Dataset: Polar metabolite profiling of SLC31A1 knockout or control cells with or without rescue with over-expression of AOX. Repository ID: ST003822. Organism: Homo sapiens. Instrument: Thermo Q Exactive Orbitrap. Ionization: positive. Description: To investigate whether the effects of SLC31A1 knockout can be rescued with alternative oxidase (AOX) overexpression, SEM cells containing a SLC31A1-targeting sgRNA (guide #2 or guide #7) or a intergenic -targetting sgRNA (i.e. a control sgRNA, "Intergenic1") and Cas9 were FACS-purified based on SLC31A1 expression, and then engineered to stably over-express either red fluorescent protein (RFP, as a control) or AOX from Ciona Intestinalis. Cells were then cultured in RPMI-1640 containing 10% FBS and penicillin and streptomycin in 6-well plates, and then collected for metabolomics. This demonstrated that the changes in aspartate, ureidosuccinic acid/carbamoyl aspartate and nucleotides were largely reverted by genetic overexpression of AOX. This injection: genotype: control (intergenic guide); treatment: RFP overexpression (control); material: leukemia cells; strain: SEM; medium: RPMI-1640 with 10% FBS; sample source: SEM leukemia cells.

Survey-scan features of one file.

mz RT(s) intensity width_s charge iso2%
783.566 270 4.6e4 30 - -
809.583 271 6.0e4 18 - -
794.599 271 4.2e4 50 - -
772.577 271 3.2e4 58 - -
834.596 271 3.0e4 46 - -
216.196 271 2.3e4 24 - -
229.155 273 3.2e4 46 - -
343.153 273 2.3e4 9 - -
724.523 274 4.7e4 18 - -
205.071 274 3.6e4 41 - -
718.534 274 3.2e4 22 - -
443.040 274 2.7e4 13 - -
835.600 274 2.7e4 10 - -
377.261 274 2.5e4 22 - -
108.044 274 2.5e4 24 - -
262.092 276 7.6e4 22 - -
311.185 276 4.0e4 34 - -
744.586 276 3.1e4 43 - -
797.618 276 2.9e4 22 - -
414.235 277 5.3e4 31 - -
157.170 277 3.1e4 24 - -
246.170 277 2.3e4 9 - -
133.069 278 2.7e4 18 - -
810.002 280 1.7e5 46 - -
240.087 280 4.7e4 101 - -
176.121 280 4.1e4 16 - -
139.075 280 2.9e4 21 - -
90.547 280 2.7e4 21 - -
179.082 280 2.6e4 27 - -
124.059 280 2.6e4 19 - -
118.065 281 1.1e5 28 - -
187.108 281 7.3e4 27 - -
152.108 281 6.6e4 24 - -
184.097 281 6.0e4 89 - -
158.090 281 4.5e4 22 - -
103.054 281 3.9e4 27 - -
91.054 281 2.9e4 49 - -
438.377 281 2.7e4 22 - -
85.028 281 2.6e4 33 - -
413.943 281 2.6e4 12 - -
